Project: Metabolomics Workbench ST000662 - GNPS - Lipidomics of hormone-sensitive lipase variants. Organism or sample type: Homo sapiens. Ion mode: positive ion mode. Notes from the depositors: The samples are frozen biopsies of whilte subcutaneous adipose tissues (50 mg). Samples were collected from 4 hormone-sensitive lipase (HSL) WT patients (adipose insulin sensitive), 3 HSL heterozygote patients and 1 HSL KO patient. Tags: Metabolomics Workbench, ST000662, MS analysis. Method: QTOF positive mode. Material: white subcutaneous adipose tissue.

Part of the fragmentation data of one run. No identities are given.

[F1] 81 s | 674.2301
555.1706   1 / 557.1648   3 / 614.1812   36 / 616.1775   100 / 633.1945   2 / 638.1520   1 / 674.2289   22

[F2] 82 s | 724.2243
59.0644   6 / 133.0863   3 / 195.0350   6 / 389.2687   4 / 530.1242   2 / 530.2903   10 / 594.1815   2 / 616.1881   4 / 617.1440   2 / 628.2056   3 / 630.1927   48 / 633.1847   2 / 664.1967   34 / 664.3120   2 / 666.4328   3 / 707.4754   12 / 722.2374   2 / 724.2207   100

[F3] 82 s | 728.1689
554.1854   1 / 616.1780   2 / 624.1590   19 / 626.1337   1 / 628.1278   1 / 628.2024   1 / 630.1934   5 / 631.1985   2 / 632.1826   8 / 636.1157   1 / 668.1456   22 / 668.1970   1 / 669.1459   1 / 684.2212   2 / 685.1127   1 / 686.1542   6 / 696.1339   3 / 728.1635   100

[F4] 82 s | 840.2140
574.1678   1 / 584.1985   1 / 614.1565   2 / 628.1812   5 / 630.1899   15 / 645.1783   2 / 646.1864   75 / 662.1790   2 / 808.2025   1 / 822.1865   1 / 840.2133   100

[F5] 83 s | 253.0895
59.0640   49 / 88.9393   3 / 114.9527   4 / 116.9686   89 / 134.9790   8 / 152.9900   3 / 195.0363   100 / 253.0896   10

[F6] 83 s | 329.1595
98.9872   9 / 111.0083   12 / 129.0180   24 / 139.0023   26 / 157.0143   25 / 171.0800   15 / 173.0962   6 / 185.0806   31 / 187.1116   100 / 199.1124   15 / 213.1279   11 / 217.0338   18 / 227.1421   10 / 251.1980   7 / 269.1893   33 / 273.0962   10 / 292.9991   6 / 329.1593   17

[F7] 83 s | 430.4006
58.8955   1 / 59.0638   66 / 59.0846   3 / 86.0985   2 / 195.0376   1 / 235.1787   3 / 235.1910   2 / 236.1824   6 / 237.0833   1 / 267.1624   1 / 311.2963   1 / 326.1564   1 / 355.1857   1 / 395.3160   1 / 413.2290   1 / 413.3021   3 / 415.2376   8 / 430.4010   100

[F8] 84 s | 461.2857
59.0639   100 / 148.8911   2 / 178.1058   1 / 195.0350   6 / 232.9827   7 / 250.9954   1 / 267.1572   1 / 317.1745   1 / 341.1805   2 / 347.3193   2 / 364.3428   2 / 379.1641   4 / 420.1816   1 / 443.3445   1 / 444.3257   3 / 444.3559   1 / 452.8281   3 / 461.2872   90

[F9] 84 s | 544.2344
59.0634   3 / 161.9656   5 / 184.0745   6 / 187.0986   2 / 195.0371   3 / 314.9855   2 / 319.1955   25 / 375.2182   2 / 442.2064   3 / 455.1868   25 / 473.1955   3 / 484.1220   5 / 484.1667   5 / 498.2236   3 / 501.1938   23 / 516.2425   23 / 535.8513   2 / 544.2368   100

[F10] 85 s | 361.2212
59.0641   7 / 111.0086   27 / 129.0182   100 / 131.0904   11 / 139.0042   10 / 154.9336   8 / 163.0772   13 / 164.0767   7 / 173.1306   12 / 184.0724   22 / 185.0815   99 / 195.0542   11 / 240.9886   25 / 259.1528   51 / 278.1624   7 / 287.1526   17 / 301.2063   23 / 329.1853   6

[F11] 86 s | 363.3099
57.0728   9 / 59.0639   19 / 71.0897   15 / 89.0665   11 / 116.9706   11 / 129.0205   7 / 158.1415   10 / 195.0379   46 / 195.1230   35 / 251.0484   13 / 263.1523   10 / 280.1693   10 / 282.1372   10 / 304.1640   14 / 321.1924   5 / 322.1732   7 / 331.2668   11 / 363.3085   100

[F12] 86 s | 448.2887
129.0179   10 / 157.0135   3 / 185.0802   16 / 195.0338   4 / 213.0759   4 / 217.0385   3 / 259.1552   6 / 267.1649   11 / 268.1702   13 / 273.1006   9 / 328.1874   4 / 329.1612   10 / 365.2379   4 / 388.2039   9 / 403.2343   23 / 403.2609   6 / 413.2935   4 / 448.2932   100

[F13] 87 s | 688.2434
503.2974   1 / 557.1625   3 / 571.1825   3 / 628.1968   20 / 630.1936   100 / 671.4973   2 / 688.2465   18

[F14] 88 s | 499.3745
59.0649   21 / 59.0805   3 / 144.9177   4 / 184.0775   2 / 186.0815   9 / 195.0387   9 / 327.2894   27 / 481.2907   5 / 481.3318   5 / 482.3668   9 / 482.4039   7 / 499.3719   100

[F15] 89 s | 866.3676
521.1371   6 / 534.2912   1 / 579.1420   1 / 594.1664   13 / 616.1813   6 / 630.1916   56 / 631.1941   1 / 632.1963   3 / 638.1574   81 / 656.1632   10 / 672.1665   1 / 718.1093   2 / 762.1260   1 / 806.2083   3 / 844.4821   1 / 848.4507   3 / 849.5226   1 / 866.3691   100

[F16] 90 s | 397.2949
89.0629   11 / 115.0831   6 / 116.0723   6 / 121.0619   6 / 149.0265   7 / 150.0266   26 / 165.0910   15 / 177.1123   14 / 247.2065   6 / 271.1522   70 / 291.2211   9 / 334.2979   7 / 351.3124   7 / 380.1990   5 / 380.2237   5 / 380.3145   5 / 388.7882   10 / 397.2995   100

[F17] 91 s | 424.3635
57.0749   3 / 59.0644   3 / 71.0868   3 / 85.1019   3 / 89.0599   4 / 97.1017   3 / 133.0859   10 / 149.0217   3 / 177.1132   4 / 195.0367   6 / 230.2474   12 / 239.1499   15 / 257.2484   3 / 323.2233   3 / 389.3022   4 / 406.2663   5 / 407.3362   100 / 424.3652   69

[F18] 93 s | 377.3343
59.0635   40 / 98.9771   11 / 149.0253   7 / 195.0796   6 / 214.9506   12 / 256.9643   100 / 274.9740   17 / 279.1653   7 / 285.1268   7 / 294.1914   5 / 295.1873   7 / 317.1764   50 / 318.2175   7 / 341.2719   6 / 342.2742   11 / 359.2651   6 / 359.2958   8 / 377.3338   52

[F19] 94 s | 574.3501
73.0326   1 / 86.1021   1 / 89.0604   2 / 124.9995   3 / 184.0731   61 / 186.0698   1 / 195.0399   4 / 232.9841   2 / 284.2687   2 / 291.2324   3 / 335.2593   2 / 403.2296   1 / 427.3033   3 / 431.2402   2 / 512.1880   1 / 529.3792   6 / 574.3475   100

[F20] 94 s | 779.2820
524.9839   2 / 541.1735   2 / 570.1746   5 / 616.1775   24 / 617.1802   98 / 618.1891   3 / 660.1992   15 / 661.2072   100 / 675.2324   19 / 719.1455   3 / 719.1896   13 / 719.2555   18 / 719.2802   2 / 719.3789   3 / 721.2488   2 / 761.5289   2 / 762.4946   2 / 779.2817   35

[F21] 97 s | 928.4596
614.2344   1 / 615.1743   2 / 616.1777   100 / 674.2274   32 / 928.4582   14

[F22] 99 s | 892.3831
496.1618   1 / 498.1496   2 / 521.1432   4 / 555.1632   2 / 579.1382   1 / 594.1736   8 / 614.1844   3 / 616.1781   1 / 636.1451   1 / 638.1597   66 / 656.1760   10 / 698.1778   3 / 832.1887   8 / 861.6102   1 / 892.3870   100

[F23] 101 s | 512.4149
71.0892   1 / 89.0610   6 / 133.0858   8 / 177.1127   5 / 184.0731   16 / 185.0769   7 / 186.0782   6 / 221.1381   1 / 257.2487   3 / 301.2725   2 / 327.2017   7 / 328.3190   1 / 451.3636   2 / 452.1716   2 / 494.3523   2 / 495.3902   53 / 503.8675   4 / 512.4155   100

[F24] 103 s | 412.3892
59.0630   100 / 149.0265   3 / 195.0351   2 / 217.0192   5 / 218.0245   5 / 293.0027   3 / 293.1742   2 / 320.2565   2 / 352.2211   2 / 354.2440   2 / 367.2851   2 / 371.2488   3 / 377.1933   2 / 377.3025   2 / 395.2689   5 / 395.3133   2 / 395.3741   7 / 412.3891   88

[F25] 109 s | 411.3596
59.0639   20 / 84.0825   3 / 115.0875   2 / 130.0863   3 / 149.0214   3 / 150.0293   2 / 195.0396   1 / 217.0184   100 / 319.1928   6 / 321.2103   1 / 348.3324   2 / 393.1644   1 / 393.2379   1 / 393.3498   4 / 394.1980   1 / 394.2316   2 / 411.3602   42

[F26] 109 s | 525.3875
59.0636   9 / 59.0717   3 / 104.1073   5 / 116.9670   2 / 133.0890   2 / 185.0849   2 / 195.0341   5 / 195.0471   2 / 339.3008   4 / 354.3397   9 / 376.2984   3 / 398.3723   5 / 421.1975   2 / 435.2820   4 / 435.2916   3 / 464.3678   2 / 516.8737   21 / 525.3904   100

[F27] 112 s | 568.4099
104.1086   4 / 184.0736   15 / 492.3446   8 / 510.3552   100 / 568.4098   10

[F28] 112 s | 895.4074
104.1099   1 / 532.3311   3 / 532.3504   3 / 533.3378   2 / 557.1671   4 / 571.1747   3 / 614.1841   2 / 615.1702   8 / 615.3386   1 / 616.1735   69 / 617.1793   14 / 618.1770   2 / 619.1879   4 / 632.1839   2 / 639.1593   2 / 701.2028   1 / 892.6209   1 / 895.4125   100

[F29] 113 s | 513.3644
104.1085   4 / 105.1124   1 / 125.0003   3 / 166.0639   1 / 184.0735   16 / 185.0773   5 / 186.0773   7 / 187.0803   2 / 195.0355   1 / 232.9832   3 / 319.1960   2 / 327.2883   2 / 330.2977   1 / 493.3464   1 / 495.3545   8 / 510.3554   3 / 511.7603   1 / 513.3652   100

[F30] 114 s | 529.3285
86.0977   1 / 104.1082   12 / 162.9476   2 / 184.0733   1 / 240.0993   2 / 316.9500   1 / 327.2889   4 / 433.1985   1 / 433.2694   1 / 445.2054   4 / 447.2777   1 / 489.2256   2 / 492.2780   4 / 492.3476   13 / 499.7928   6 / 500.2959   2 / 527.6511   1 / 529.3301   100

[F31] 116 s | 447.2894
59.0646   2 / 116.9692   2 / 195.0358   12 / 253.0893   8 / 357.2826   3 / 371.0544   2 / 383.2621   1 / 385.2761   4 / 387.2208   1 / 389.0652   2 / 403.2884   13 / 405.2463   1 / 421.2984   1 / 429.2677   1 / 429.3402   2 / 430.3226   1 / 431.0934   1 / 447.2856   100

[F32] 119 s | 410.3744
57.0745   11 / 59.0641   88 / 71.0878   11 / 85.1030   8 / 151.0757   20 / 152.0793   10 / 165.0911   20 / 166.0951   14 / 177.0914   15 / 178.0948   12 / 191.1070   8 / 280.1995   12 / 294.2142   9 / 308.2325   9 / 322.2473   10 / 374.3129   12 / 392.3244   13 / 410.3734   100

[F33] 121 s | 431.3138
116.9687   3 / 134.9774   1 / 195.0365   12 / 237.0825   14 / 371.2266   1 / 413.3062   1 / 431.3140   100

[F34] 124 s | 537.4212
59.0641   34 / 116.9658   1 / 147.0656   2 / 195.0348   5 / 232.9862   1 / 282.0513   2 / 416.2039   1 / 417.2478   2 / 457.3493   3 / 477.1854   6 / 477.2008   3 / 477.2563   6 / 479.3045   1 / 479.3947   2 / 496.1302   1 / 520.1420   2 / 520.4198   2 / 537.4246   100

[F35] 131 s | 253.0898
59.0641   49 / 88.9384   3 / 114.9530   3 / 116.9684   85 / 134.9786   8 / 152.9887   3 / 195.0367   100 / 253.0898   8

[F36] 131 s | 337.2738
59.0656   7 / 67.0590   2 / 84.0829   2 / 101.1089   2 / 137.1379   2 / 143.1207   2 / 143.1551   13 / 149.1372   3 / 201.0450   5 / 236.1338   5 / 254.1468   5 / 277.0275   4 / 279.0942   12 / 295.1938   20 / 296.1990   100 / 314.2100   13 / 319.2960   3 / 337.2743   42

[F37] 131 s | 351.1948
84.0820   9 / 116.9693   8 / 125.1236   11 / 127.0868   9 / 149.0282   12 / 151.0990   18 / 155.0783   8 / 232.9847   23 / 267.1749   13 / 291.0360   6 / 293.0057   16 / 308.1559   16 / 308.1732   6 / 309.2029   10 / 310.1710   100 / 328.1861   8 / 333.3170   18 / 334.3047   16

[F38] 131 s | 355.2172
81.0711   1 / 93.0725   1 / 95.0873   2 / 121.1000   2 / 123.1178   2 / 133.1018   2 / 161.1314   2 / 163.1471   2 / 175.1482   2 / 245.2260   7 / 263.2375   14 / 295.1949   100 / 296.1994   8 / 313.2062   10 / 319.2964   3 / 337.2740   9 / 337.3095   6 / 355.2211   11

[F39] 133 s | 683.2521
195.0370   2 / 232.9862   4 / 324.9087   11 / 366.9581   2 / 425.6518   2 / 427.0121   100 / 445.0227   8 / 489.2197   1 / 619.1623   2 / 623.1898   8 / 623.4403   2 / 642.3264   2 / 665.4492   2 / 681.1149   2 / 683.2515   79

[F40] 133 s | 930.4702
614.2222   1 / 616.1784   100 / 674.2316   27 / 872.4185   2 / 930.4755   13

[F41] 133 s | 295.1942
82.9829   1 / 101.1086   3 / 116.9681   8 / 134.9781   1 / 151.0625   1 / 155.0800   1 / 169.0560   1 / 195.0359   13 / 195.0683   1 / 212.1148   1 / 225.1173   1 / 237.0824   11 / 253.1496   1 / 295.1948   100

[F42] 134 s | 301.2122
59.0631   2 / 62.0645   5 / 82.0790   1 / 132.9332   4 / 138.9628   2 / 142.0871   2 / 180.9828   4 / 200.0580   3 / 200.1298   1 / 240.9881   2 / 241.1523   2 / 260.0908   2 / 283.1648   1 / 283.1981   3 / 283.2859   3 / 284.2688   8 / 284.2959   2 / 301.2123   100

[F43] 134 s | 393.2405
71.0879   3 / 116.9680   5 / 127.0867   5 / 149.0233   33 / 151.0268   4 / 167.0318   3 / 180.0746   3 / 195.0347   19 / 217.0137   3 / 232.9839   8 / 292.1364   4 / 308.1831   3 / 310.1675   13 / 311.1732   18 / 319.1988   9 / 333.1587   6 / 352.1927   9 / 393.2387   100

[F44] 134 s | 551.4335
59.0646   3 / 184.0728   4 / 195.0365   8 / 232.9828   3 / 233.9814   4 / 294.2697   3 / 295.1942   100 / 295.2513   1 / 313.2025   3 / 431.1340   6 / 435.1613   3 / 490.2320   4 / 491.1344   3 / 491.1578   1 / 491.1894   5 / 491.2332   27 / 551.4379   75

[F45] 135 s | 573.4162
59.0686   1 / 116.9698   2 / 195.0355   13 / 217.0172   3 / 295.2004   1 / 379.2848   1 / 453.1029   1 / 453.1832   11 / 453.2085   3 / 471.1927   1 / 511.1847   1 / 511.2086   1 / 513.1129   2 / 513.1832   4 / 513.2046   4 / 513.2335   1 / 573.4169   100

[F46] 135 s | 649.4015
319.1949   14 / 337.2065   2 / 393.2312   5 / 527.0947   1 / 587.1721   5 / 589.1768   1 / 589.3940   2 / 590.1871   2 / 591.4044   1 / 604.1647   2 / 608.3826   2 / 613.1703   1 / 616.1807   10 / 620.1678   5 / 631.1561   1 / 632.1850   2 / 634.3717   1 / 649.4058   100

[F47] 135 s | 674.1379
555.1716   1 / 557.1639   3 / 614.1816   41 / 616.1783   100 / 638.1629   4 / 639.4473   1 / 674.1362   4

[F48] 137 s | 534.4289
59.0642   20 / 195.0351   2 / 369.0025   1 / 397.0450   4 / 414.9557   1 / 439.1229   1 / 457.3034   1 / 458.3698   1 / 474.2488   1 / 476.2982   2 / 476.3802   1 / 493.1777   3 / 516.4567   1 / 517.2175   1 / 517.2357   1 / 517.3697   1 / 532.6951   2 / 534.4275   100

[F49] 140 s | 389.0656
116.9688   32 / 134.9790   4 / 149.0239   1 / 152.9896   2 / 195.0365   100 / 329.0085   2 / 371.0558   18 / 389.0663   6

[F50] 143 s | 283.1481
69.0703   4 / 96.9520   13 / 98.0276   3 / 114.9619   100 / 127.0881   6 / 171.0242   26 / 195.0343   9 / 198.1256   5 / 199.0738   4 / 199.1077   4 / 199.1480   4 / 217.0213   11 / 227.0872   28 / 241.1208   3 / 241.1548   8 / 265.1928   5 / 266.1754   4 / 283.1519   21

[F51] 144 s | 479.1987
95.0912   1 / 195.0367   2 / 201.0414   3 / 268.9651   4 / 292.2005   1 / 305.2311   1 / 321.2073   15 / 339.2242   2 / 419.1900   8 / 419.2225   4 / 421.1994   7 / 421.2684   1 / 425.3534   3 / 438.1917   2 / 443.3435   5 / 444.3299   2 / 461.3617   1 / 479.1985   100

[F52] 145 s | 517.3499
59.0667   4 / 116.9679   5 / 167.0308   14 / 195.0358   26 / 232.9846   7 / 233.9940   3 / 234.9887   3 / 235.0808   21 / 280.1808   3 / 323.1257   2 / 351.1816   3 / 373.3107   8 / 418.3161   3 / 457.1520   8 / 459.2827   27 / 475.1711   2 / 515.7205   4 / 517.3505   100

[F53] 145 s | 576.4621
232.9854   13 / 233.9873   4 / 252.0003   1 / 268.9917   1 / 321.2102   42 / 322.2103   3 / 339.2163   2 / 413.3325   2 / 435.2563   2 / 475.2603   2 / 515.2408   9 / 516.1226   1 / 516.2408   100 / 535.2499   2 / 541.2827   2 / 558.4214   2 / 559.3585   2 / 576.4660   66

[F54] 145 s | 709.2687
232.9815   4 / 324.9073   8 / 427.0131   99 / 445.0248   8 / 515.2411   2 / 649.1742   3 / 649.2094   2 / 651.4305   1 / 691.4753   1 / 707.0150   1 / 709.2680   100

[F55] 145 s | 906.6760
355.0810   3 / 604.5311   5 / 604.5502   3 / 605.5472   3 / 605.5606   8 / 606.5456   4 / 607.5367   3 / 607.5650   6 / 622.1873   4 / 623.1877   17 / 623.2204   3 / 624.1907   16 / 846.4904   9 / 888.4843   3 / 889.6283   3 / 889.6658   7 / 903.8046   9 / 906.6758   100

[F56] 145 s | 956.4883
614.2304   2 / 616.1779   100 / 674.2323   29 / 898.4532   1 / 956.4910   15

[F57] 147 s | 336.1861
57.0754   6 / 81.0722   15 / 95.0869   8 / 109.1044   7 / 121.1035   6 / 123.1220   10 / 135.1182   9 / 149.0206   13 / 149.1348   15 / 195.0341   5 / 263.1986   6 / 280.9486   5 / 295.0077   6 / 295.2008   12 / 319.2670   40 / 319.2965   5 / 334.1681   17 / 336.1880   100

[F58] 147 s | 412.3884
58.8885   4 / 59.0646   45 / 117.0997   2 / 119.0702   4 / 149.0228   8 / 195.0361   2 / 217.0181   10 / 218.0226   21 / 249.0696   2 / 321.2117   5 / 352.0397   3 / 371.2274   64 / 376.3200   17 / 377.1928   2 / 377.2194   5 / 395.2723   9 / 395.3861   3 / 412.3920   100

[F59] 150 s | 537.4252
59.0636   37 / 59.0889   1 / 195.0351   11 / 321.2192   6 / 395.3121   3 / 427.3508   3 / 443.3461   3 / 443.3597   7 / 452.1667   2 / 479.2030   24 / 479.2265   6 / 519.4321   4 / 520.2281   2 / 537.4240   100

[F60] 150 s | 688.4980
171.0982   3 / 184.0723   8 / 227.1271   19 / 397.2203   35 / 415.2356   29 / 483.3676   30 / 557.1638   3 / 570.1884   3 / 616.1516   5 / 616.1767   4 / 628.1963   6 / 630.1855   13 / 630.2159   4 / 647.1910   4 / 647.4279   5 / 653.4611   59 / 671.4796   20 / 688.5016   100
